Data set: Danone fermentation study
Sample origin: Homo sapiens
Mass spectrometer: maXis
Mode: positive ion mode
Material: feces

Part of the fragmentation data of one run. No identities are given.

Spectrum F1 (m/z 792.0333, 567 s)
       MZ INTENSITY
===================
   99.080        17
  157.121        22
  235.158        10
  445.229        11
  768.542        11
  769.027        11
  789.052        48
  789.558        43
  790.057        15
  792.033       100

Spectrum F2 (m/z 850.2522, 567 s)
       MZ INTENSITY
===================
   87.045        41
  223.065        38
  225.043        34
  285.009        45
  299.062       100
  355.067        62
  356.067        46
  371.105        80
  372.109        37
  445.120        50

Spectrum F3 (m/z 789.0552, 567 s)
       MZ INTENSITY
===================
   99.080        26
  117.090        23
  157.123        37
  445.232        26
  748.498        23
  785.535        70
  786.021        81
  786.533        74
  787.043       100
  789.055        81

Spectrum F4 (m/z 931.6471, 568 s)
       MZ INTENSITY
===================
  117.089         6
  157.102         4
  186.123         4
  621.411         5
  795.542         4
  928.641         5
  929.172        14
  929.583         5
  929.664        21
  931.645       100

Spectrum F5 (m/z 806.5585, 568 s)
       MZ INTENSITY
===================
   81.031         7
  117.092         9
  264.183         6
  786.031         6
  802.604         7
  803.558         7
  803.617         7
  804.088         7
  804.586        16
  806.556       100

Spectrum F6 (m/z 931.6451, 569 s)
       MZ INTENSITY
===================
  117.090         5
  563.387         3
  621.424         4
  679.455         3
  880.619         3
  928.164         3
  928.671         5
  929.168        20
  929.667        23
  931.646       100

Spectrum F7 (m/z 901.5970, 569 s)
       MZ INTENSITY
===================
   87.042        16
  117.090         7
  233.172         6
  621.420         6
  679.461         6
  878.601         5
  879.108         5
  899.122        28
  899.625        39
  901.599       100

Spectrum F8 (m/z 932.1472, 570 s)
       MZ INTENSITY
===================
   99.079         3
  117.091         3
  563.371         3
  679.464         4
  928.661         4
  929.169        17
  929.665        16
  930.170         8
  930.634        17
  932.147       100

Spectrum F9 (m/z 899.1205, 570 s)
       MZ INTENSITY
===================
   87.044        60
  842.580        14
  878.593        46
  879.098        25
  879.600        18
  894.705        14
  895.694        16
  896.646        26
  897.140        15
  899.122       100

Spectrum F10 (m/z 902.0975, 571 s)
       MZ INTENSITY
===================
   87.043        15
  117.089         3
  878.596         6
  879.096         8
  879.587         7
  898.666         3
  899.123        30
  899.622        27
  900.131        16
  902.101       100

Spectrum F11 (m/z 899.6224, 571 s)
       MZ INTENSITY
===================
   87.043        47
  203.128        17
  287.187        10
  878.597        28
  879.096        28
  879.594        14
  896.637        18
  897.143        15
  897.660        10
  899.623       100

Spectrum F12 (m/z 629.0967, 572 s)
       MZ INTENSITY
===================
   81.031         8
  117.091         9
  175.133         5
  186.127         3
  215.145         6
  233.176         5
  267.181         3
  621.425         4
  627.456         4
  629.096       100

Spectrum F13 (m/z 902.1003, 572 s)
       MZ INTENSITY
===================
   87.043        17
  145.088         4
  261.169         3
  878.597         9
  879.104         8
  879.599         6
  899.124        23
  899.627        25
  900.126        16
  902.100       100

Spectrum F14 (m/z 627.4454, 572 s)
       MZ INTENSITY
===================
  117.091       100
  157.103        70
  186.126        78
  305.872        84
  389.252        66
  447.299        67
  505.342        71
  563.374        76
  621.420        73
  625.500        67

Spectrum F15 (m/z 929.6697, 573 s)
       MZ INTENSITY
===================
  117.090        18
  447.295        15
  505.337        15
  563.368        20
  621.424        20
  679.461        23
  737.499        17
  795.544        17
  853.584        14
  929.671       100

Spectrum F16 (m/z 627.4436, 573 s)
       MZ INTENSITY
===================
  117.092       100
  215.145        61
  233.174        70
  247.834        71
  267.181        79
  286.861        95
  389.250        68
  447.296        57
  505.332        72
  563.372        86

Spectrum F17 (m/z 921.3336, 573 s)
       MZ INTENSITY
===================
  117.113       100
  175.166        78
  233.219        50
  244.212        53
  273.240        50
  505.433        43
  621.534        44
  737.640        46
  917.299        54
  917.801        45

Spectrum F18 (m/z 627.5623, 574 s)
       MZ INTENSITY
===================
  117.114       100
  186.159        51
  233.218        69
  247.872        71
  317.234        99
  325.282        52
  447.379        72
  563.490        43
  622.543        43
  625.615        56

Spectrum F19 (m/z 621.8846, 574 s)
       MZ INTENSITY
===================
   99.098        62
  117.113        69
  175.166        52
  215.187        54
  247.878        78
  273.240        58
  447.377        64
  618.859        46
  619.492       100
  619.559        58

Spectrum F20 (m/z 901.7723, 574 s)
       MZ INTENSITY
===================
   87.060        13
  200.163         4
  878.766         6
  879.271         8
  879.752         3
  897.814         3
  899.295        27
  899.464         5
  899.793        33
  901.771       100

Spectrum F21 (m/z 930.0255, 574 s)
       MZ INTENSITY
===================
  117.135        14
  447.465        10
  505.527         9
  563.591        13
  621.655        15
  679.716        12
  737.783        11
  795.844        11
  927.548         9
  930.025       100

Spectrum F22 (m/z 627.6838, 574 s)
       MZ INTENSITY
===================
   81.061        71
  117.135        88
  175.202        74
  186.196        79
  215.230        71
  247.925        93
  389.402       100
  447.465        78
  505.521        69
  625.745        79

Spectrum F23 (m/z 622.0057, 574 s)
       MZ INTENSITY
===================
   81.061        53
  117.135       100
  175.198        61
  228.901        45
  247.924        79
  267.282        70
  389.396        53
  563.590        48
  619.600        98
  619.669        73

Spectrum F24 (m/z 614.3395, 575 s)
       MZ INTENSITY
===================
   87.077        45
  108.126        86
  117.135       100
  137.154        39
  157.182        48
  186.195        43
  195.882        48
  215.228        36
  273.292        37
  611.630        44

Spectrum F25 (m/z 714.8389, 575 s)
       MZ INTENSITY
===================
   87.078        13
  117.137         9
  158.147         9
  215.262         9
  339.401        14
  414.459       100
  415.462        14
  696.821        11
  711.750         9
  714.840        22

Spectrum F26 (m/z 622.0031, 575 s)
       MZ INTENSITY
===================
   99.118        47
  117.135        69
  157.163        39
  247.925       100
  267.280        68
  447.466        43
  505.526        46
  563.590        40
  619.609       100
  619.673        46

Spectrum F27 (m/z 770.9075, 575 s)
       MZ INTENSITY
===================
  157.185        24
  560.758        19
  572.761        42
  574.765        16
  590.771       100
  591.777        37
  679.722        19
  752.886        80
  753.895        42
  768.857        20

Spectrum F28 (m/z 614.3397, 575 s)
       MZ INTENSITY
===================
   81.062        40
   99.117        54
  108.128       100
  117.136        67
  137.158        46
  166.191        58
  175.200        85
  233.265        48
  611.634        41
  612.123        38

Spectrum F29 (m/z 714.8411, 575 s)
       MZ INTENSITY
===================
  163.210         7
  304.308         8
  321.385         8
  339.398         8
  414.458       100
  415.465        42
  696.822         7
  711.740         8
  711.802        11
  714.831        27

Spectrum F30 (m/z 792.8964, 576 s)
       MZ INTENSITY
===================
   87.077         8
  117.135         9
  157.181         5
  503.508         5
  747.768         6
  748.773         5
  788.860         4
  789.913         5
  790.368         5
  792.895       100

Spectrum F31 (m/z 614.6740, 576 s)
       MZ INTENSITY
===================
   99.118        47
  108.126        45
  115.118        32
  117.135       100
  175.200        30
  186.195        46
  233.263        35
  447.465        38
  612.124        44
  613.149        33

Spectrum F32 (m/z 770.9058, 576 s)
       MZ INTENSITY
===================
   87.078        75
  115.120        38
  117.135        44
  175.202        37
  233.265        44
  590.767        95
  591.779        36
  752.888       100
  753.894        58
  768.898        29

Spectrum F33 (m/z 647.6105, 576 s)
       MZ INTENSITY
===================
  337.232       100
  338.236        10
  359.356         3
  365.276         3
  430.438         3
  644.715         4
  644.776         4
  645.603         3
  645.735        11
  647.614        42

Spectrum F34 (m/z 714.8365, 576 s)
       MZ INTENSITY
===================
  121.074        12
  163.174        10
  292.299        10
  332.349        13
  414.458       100
  415.461        13
  429.421        22
  711.756        28
  711.814        15
  714.826        31

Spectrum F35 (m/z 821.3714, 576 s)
       MZ INTENSITY
===================
  117.135        15
  175.203        17
  764.487        12
  764.819        10
  765.149        14
  797.860        14
  817.392        10
  818.390        18
  818.891        34
  821.370       100

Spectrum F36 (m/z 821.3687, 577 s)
       MZ INTENSITY
===================
  115.119         9
  117.135        16
  175.202         9
  206.217         8
  233.262        10
  764.489        21
  764.813        18
  818.383        28
  818.894        35
  821.366       100

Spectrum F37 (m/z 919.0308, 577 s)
       MZ INTENSITY
===================
  117.136       100
  175.200        81
  244.260        67
  273.292        79
  302.323        66
  447.464        67
  679.718        67
  795.844        63
  916.972        87
  917.471        63

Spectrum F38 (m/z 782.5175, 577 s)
       MZ INTENSITY
===================
   87.077        63
  117.134        58
  157.182        32
  505.525        33
  778.847        37
  780.524        34
  780.804        39
  780.836        33
  780.889        63
  782.522       100

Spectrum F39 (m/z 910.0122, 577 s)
       MZ INTENSITY
===================
   87.076        58
  115.118        40
  117.135       100
  157.182        71
  166.191        28
  175.198        79
  204.232        49
  233.262        65
  262.297        27
  291.328        64

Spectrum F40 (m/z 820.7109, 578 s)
       MZ INTENSITY
===================
  157.153         8
  175.167         9
  233.216         9
  337.167         8
  764.676        20
  765.009        14
  816.722        10
  818.233        34
  818.735        40
  820.712       100

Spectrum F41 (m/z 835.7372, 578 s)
       MZ INTENSITY
===================
   99.099        24
  101.115        35
  117.113        20
  157.153        22
  467.399        16
  496.431        19
  583.510        26
  679.599        18
  833.794        19
  835.737       100

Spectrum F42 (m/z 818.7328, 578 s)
       MZ INTENSITY
===================
  337.164        24
  764.671        45
  797.709        31
  798.703        19
  814.692        49
  815.191        47
  815.707       100
  816.220        75
  816.714        26
  816.768        14

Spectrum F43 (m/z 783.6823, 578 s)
       MZ INTENSITY
===================
   87.062        16
  200.161         8
  305.934        10
  438.375         9
  779.691         8
  780.711         8
  781.363        18
  781.689        19
  782.040        24
  783.686       100

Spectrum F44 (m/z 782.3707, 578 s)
       MZ INTENSITY
===================
   87.062        40
  101.114        35
  203.165        25
  229.185        25
  233.219        35
  447.377        26
  467.405        29
  779.657       100
  780.736        45
  782.363        72

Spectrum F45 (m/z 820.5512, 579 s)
       MZ INTENSITY
===================
   81.031        12
  157.123        11
  764.189        13
  764.533        19
  797.551        12
  798.049        16
  816.568        12
  818.079        26
  818.574        34
  820.559       100

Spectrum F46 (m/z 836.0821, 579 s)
       MZ INTENSITY
===================
   99.081        19
  117.090        23
  337.103        15
  438.294        18
  467.313        16
  496.325        21
  783.194        19
  795.539        22
  833.596        16
  836.086       100

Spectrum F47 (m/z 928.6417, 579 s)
       MZ INTENSITY
===================
   87.043        56
  117.090        51
  447.293        62
  505.331        53
  563.382        57
  621.419        82
  679.455        47
  737.504        68
  795.544        73
  928.646       100

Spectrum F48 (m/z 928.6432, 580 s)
       MZ INTENSITY
===================
   87.044        54
  117.090        34
  505.342        33
  563.377        40
  621.424        39
  679.460        39
  737.495        32
  795.542        30
  908.124        31
  928.649       100

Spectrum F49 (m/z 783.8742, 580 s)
       MZ INTENSITY
===================
   87.044        13
  117.090        13
  247.830         5
  496.327         6
  781.075         7
  781.205        12
  781.544        24
  781.883        19
  782.220        12
  783.871       100

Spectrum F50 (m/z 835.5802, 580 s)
       MZ INTENSITY
===================
   99.080        17
  101.094        12
  117.090        14
  157.104        12
  157.125        13
  175.134        30
  409.258        15
  795.541        14
  833.603        20
  835.578       100

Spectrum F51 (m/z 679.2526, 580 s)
       MZ INTENSITY
===================
  117.093         2
  337.105        49
  338.108         7
  339.108         2
  365.136       100
  366.140        20
  367.139         4
  675.445         3
  677.410        18
  677.472         3

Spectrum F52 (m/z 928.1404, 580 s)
       MZ INTENSITY
===================
   87.043        36
  117.089        21
  175.131        12
  563.382        14
  679.464        15
  907.612        22
  908.119        27
  908.623        14
  925.654        20
  928.143       100

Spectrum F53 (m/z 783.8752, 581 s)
       MZ INTENSITY
===================
   87.044        15
  101.094         7
  325.218         8
  409.264         8
  780.553         7
  781.244         8
  781.539        30
  781.888        29
  782.226        25
  783.871       100

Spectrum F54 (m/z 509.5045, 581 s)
       MZ INTENSITY
===================
  142.937        57
  253.265        33
  254.250        83
  255.252        23
  271.271        17
  272.284        13
  281.296        15
  282.281       100
  283.283        17
  509.507        78

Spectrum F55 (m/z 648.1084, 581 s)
       MZ INTENSITY
===================
  117.092         6
  175.132         4
  247.832         6
  254.964         4
  337.106       100
  338.107        15
  447.292         5
  645.513         8
  646.453         4
  648.109        48

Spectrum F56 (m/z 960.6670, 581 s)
       MZ INTENSITY
===================
  117.092         5
  337.104         7
  562.375         5
  792.600         6
  956.955         4
  957.675        13
  957.997        16
  958.185        24
  958.680        27
  960.663       100

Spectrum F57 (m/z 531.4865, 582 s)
       MZ INTENSITY
===================
  194.951         2
  245.152         1
  265.059         2
  282.280         2
  307.107         2
  341.146         2
  429.282         2
  510.507         2
  529.408         2
  531.489       100

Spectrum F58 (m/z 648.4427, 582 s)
       MZ INTENSITY
===================
  117.092         7
  236.949         3
  337.105       100
  338.112        17
  361.234         4
  389.256         4
  645.499         6
  646.428         4
  646.506         3
  648.442        61

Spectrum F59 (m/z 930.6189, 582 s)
       MZ INTENSITY
===================
   87.043         9
  159.137         2
  907.619         5
  908.122         7
  926.171         3
  926.671         3
  927.675         2
  928.140        29
  928.646        27
  930.622       100

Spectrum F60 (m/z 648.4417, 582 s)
       MZ INTENSITY
===================
   99.080         3
  117.091         8
  175.134         4
  186.124         5
  267.180         4
  325.226         5
  337.105       100
  338.109         8
  645.502         3
  648.442        69

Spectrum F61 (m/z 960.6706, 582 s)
       MZ INTENSITY
===================
  175.132         3
  447.293         3
  561.362         3
  737.502         3
  853.588         3
  957.177         5
  957.679         5
  958.192        17
  958.697        14
  960.670       100

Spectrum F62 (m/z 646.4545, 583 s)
       MZ INTENSITY
===================
  117.090        21
  186.125        21
  215.145        10
  247.831        10
  267.177        10
  273.189        12
  337.106       100
  447.294        10
  621.420        10
  643.493         8

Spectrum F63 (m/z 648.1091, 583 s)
       MZ INTENSITY
===================
   81.033         3
  117.091         8
  175.133         4
  186.123         6
  267.177         5
  305.868         3
  337.105        73
  338.106         9
  608.425         3
  648.108       100

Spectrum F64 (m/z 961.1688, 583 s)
       MZ INTENSITY
===================
  505.330         3
  621.414         3
  679.451         3
  737.501         4
  957.675         4
  958.193        15
  958.688        20
  959.193        12
  959.666        18
  961.167       100

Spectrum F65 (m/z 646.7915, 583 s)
       MZ INTENSITY
===================
  117.090        16
  186.125        12
  215.148         7
  248.169         8
  267.179        13
  337.105       100
  505.328         8
  608.425        11
  621.405         9
  646.782        10

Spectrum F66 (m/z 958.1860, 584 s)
       MZ INTENSITY
===================
  117.089        24
  175.135        21
  233.173        15
  505.334        25
  561.379        17
  563.380        18
  621.414        21
  679.458        41
  795.535        20
  958.194       100

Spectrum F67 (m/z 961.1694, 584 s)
       MZ INTENSITY
===================
  117.090         3
  737.490         3
  795.541         2
  957.187         3
  957.674         3
  958.189        15
  958.688        19
  959.188        10
  959.661        15
  961.170       100

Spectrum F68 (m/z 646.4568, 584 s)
       MZ INTENSITY
===================
  117.092        22
  175.133        21
  186.128        18
  267.176        16
  325.223        15
  337.106       100
  389.249        15
  447.293        22
  467.310        16
  505.340        24

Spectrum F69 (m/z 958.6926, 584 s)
       MZ INTENSITY
===================
  117.089        27
  175.132        29
  563.379        41
  621.421        24
  679.467        49
  737.502        33
  795.546        30
  911.635        24
  956.217        23
  958.688       100

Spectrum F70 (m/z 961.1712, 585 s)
       MZ INTENSITY
===================
  679.458         4
  795.548         2
  911.629         2
  957.164         2
  957.672         3
  958.193        18
  958.693        16
  959.192        11
  959.666        15
  961.171       100

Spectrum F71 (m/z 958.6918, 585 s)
       MZ INTENSITY
===================
   99.081        16
  563.381        20
  621.412        16
  679.457        20
  795.549        13
  796.548        16
  853.593        14
  911.630        14
  957.173        16
  958.695       100

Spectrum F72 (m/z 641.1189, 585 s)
       MZ INTENSITY
===================
   81.031        67
  117.092       100
  215.148        73
  247.833        91
  302.208        80
  447.291        73
  638.093        83
  638.428        86
  638.759        72
  639.525        76

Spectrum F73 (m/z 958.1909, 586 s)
       MZ INTENSITY
===================
  117.089        10
  175.133         9
  563.377        10
  621.416        11
  679.464        10
  737.498        12
  795.552         8
  955.702        11
  956.207         9
  958.189       100

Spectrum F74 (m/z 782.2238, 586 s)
       MZ INTENSITY
===================
   87.045        25
   99.080        30
  117.091        25
  175.135        49
  331.212        25
  438.288        31
  467.311        34
  505.332        24
  779.544        31
  782.222       100

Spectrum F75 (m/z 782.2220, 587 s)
       MZ INTENSITY
===================
   87.043        58
  157.124        29
  438.291        26
  447.291        35
  554.375        29
  621.421        30
  737.498        26
  779.512        30
  779.886        26
  782.219       100

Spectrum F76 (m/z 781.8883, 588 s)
       MZ INTENSITY
===================
   87.043        53
  117.091        43
  175.135        32
  244.163        25
  438.288        28
  447.293        44
  467.314        27
  679.458        29
  776.555        24
  781.886       100

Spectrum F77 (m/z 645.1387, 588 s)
       MZ INTENSITY
===================
  117.091       100
  175.134        79
  186.125        89
  215.148        54
  247.829        54
  267.179        88
  389.254        81
  438.288        50
  447.295        75
  505.336        70

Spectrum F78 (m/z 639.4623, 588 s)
       MZ INTENSITY
===================
   99.079        64
  117.091        85
  175.134        57
  186.124       100
  215.144        59
  247.833        77
  389.253        66
  447.296        67
  496.339        65
  505.339        70

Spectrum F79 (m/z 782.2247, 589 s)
       MZ INTENSITY
===================
   87.044        24
  117.091        26
  447.290        23
  467.302        21
  505.332        21
  554.871        19
  563.377        21
  679.459        30
  737.502        28
  782.222       100

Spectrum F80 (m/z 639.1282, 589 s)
       MZ INTENSITY
===================
  117.089        59
  244.165       100
  247.831        64
  248.167        51
  273.189        67
  409.267        59
  438.791        63
  447.292        86
  467.311        94
  496.328        78

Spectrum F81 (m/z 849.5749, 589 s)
       MZ INTENSITY
===================
   81.031         6
  157.121         7
  826.568        11
  845.091         6
  845.583        12
  846.583        11
  847.101        23
  847.232         6
  847.600        34
  849.577       100

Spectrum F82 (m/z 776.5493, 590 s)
       MZ INTENSITY
===================
   87.042        57
  117.090       100
  389.255        52
  409.272        74
  438.793        60
  447.298        77
  496.331        49
  525.353        70
  679.461        70
  737.502        92

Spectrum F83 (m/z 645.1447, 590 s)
       MZ INTENSITY
===================
  117.091        57
  215.149        70
  247.831        77
  267.178        70
  305.870        63
  389.249        78
  438.290        67
  447.296       100
  505.335        73
  621.418        83

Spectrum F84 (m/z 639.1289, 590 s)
       MZ INTENSITY
===================
   81.031        77
  117.090        78
  175.130        72
  247.832       100
  267.181        57
  409.266        77
  438.287        97
  467.312        65
  505.330        62
  621.420        67

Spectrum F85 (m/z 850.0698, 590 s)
       MZ INTENSITY
===================
   99.081        16
  797.546         9
  826.571        13
  827.071         8
  846.581        11
  847.093        16
  847.597        38
  847.689         8
  848.094         8
  850.077       100

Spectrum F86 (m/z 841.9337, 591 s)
       MZ INTENSITY
===================
   87.043        27
   99.080        20
  175.131        18
  325.223        19
  447.293        19
  612.422        20
  783.538        38
  783.870        38
  839.917        53
  840.264       100

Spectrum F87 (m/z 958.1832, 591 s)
       MZ INTENSITY
===================
   87.043        12
  447.294        15
  505.336        11
  563.379        13
  621.419        16
  679.463        13
  737.501        20
  795.548        13
  956.214        17
  958.188       100

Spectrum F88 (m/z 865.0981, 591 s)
       MZ INTENSITY
===================
   81.032        13
  117.091        13
  157.125        10
  175.134        11
  215.149        10
  861.602        13
  862.617        22
  863.118        11
  863.580        14
  865.104       100

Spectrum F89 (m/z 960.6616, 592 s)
       MZ INTENSITY
===================
   87.043         2
  117.091         2
  679.461         2
  737.505         2
  936.638         2
  957.166         6
  957.666         7
  958.185        16
  958.691        16
  960.665       100

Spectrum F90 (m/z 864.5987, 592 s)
       MZ INTENSITY
===================
  115.074         6
  337.107         7
  860.251         6
  860.584        27
  860.924        21
  861.273        14
  861.596         9
  862.122        22
  862.607        17
  864.597       100

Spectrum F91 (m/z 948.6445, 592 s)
       MZ INTENSITY
===================
   87.044       100
  117.092        66
  175.133        55
  215.144        64
  244.166        55
  273.188        50
  389.256        47
  621.423        52
  679.458        62
  737.499        64

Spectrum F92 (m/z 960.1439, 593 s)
       MZ INTENSITY
===================
   87.043        10
  447.292         5
  621.421         6
  737.505         7
  936.640         9
  937.143         5
  957.169        25
  957.669        29
  958.180        51
  960.144       100

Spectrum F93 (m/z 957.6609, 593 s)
       MZ INTENSITY
===================
   87.043        35
  389.254        26
  447.297        28
  563.372        36
  737.500        29
  795.545        34
  936.633        29
  937.136        29
  955.188        28
  957.669       100

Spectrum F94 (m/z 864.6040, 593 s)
       MZ INTENSITY
===================
  585.346         6
  842.587         7
  860.240        11
  860.578        28
  860.913        19
  861.250        15
  861.591         9
  862.125         9
  862.633        28
  864.596       100

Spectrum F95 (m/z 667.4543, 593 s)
       MZ INTENSITY
===================
   81.029        11
   87.041         9
   99.085        11
  117.089        13
  175.133        10
  244.163        12
  385.239        10
  583.398        10
  664.456        17
  667.461       100

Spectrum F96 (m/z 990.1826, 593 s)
       MZ INTENSITY
===================
  117.088         9
  960.676        23
  961.163        10
  986.196        11
  986.714         9
  987.210        31
  987.698        22
  988.208        14
  988.679        80
  990.194       100

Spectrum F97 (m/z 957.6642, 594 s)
       MZ INTENSITY
===================
   87.044        57
  175.132        22
  621.421        23
  679.451        21
  737.504        27
  936.636        32
  937.143        31
  954.678        25
  955.699        22
  957.667       100

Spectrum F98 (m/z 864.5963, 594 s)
       MZ INTENSITY
===================
  117.089         7
  841.916         9
  860.585        14
  860.913        15
  861.251        13
  861.679        12
  862.135        11
  862.581         7
  862.639        17
  864.600       100

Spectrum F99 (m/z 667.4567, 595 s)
       MZ INTENSITY
===================
   99.080         7
  117.091        10
  175.134         9
  186.124         7
  267.183         7
  438.290         6
  648.113         8
  665.473         6
  665.956        10
  667.457       100

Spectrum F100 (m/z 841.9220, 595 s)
       MZ INTENSITY
===================
  421.958         5
  783.544        12
  783.878        15
  784.204        10
  795.552         5
  838.640         9
  839.642         8
  839.935         7
  840.267        20
  841.917       100
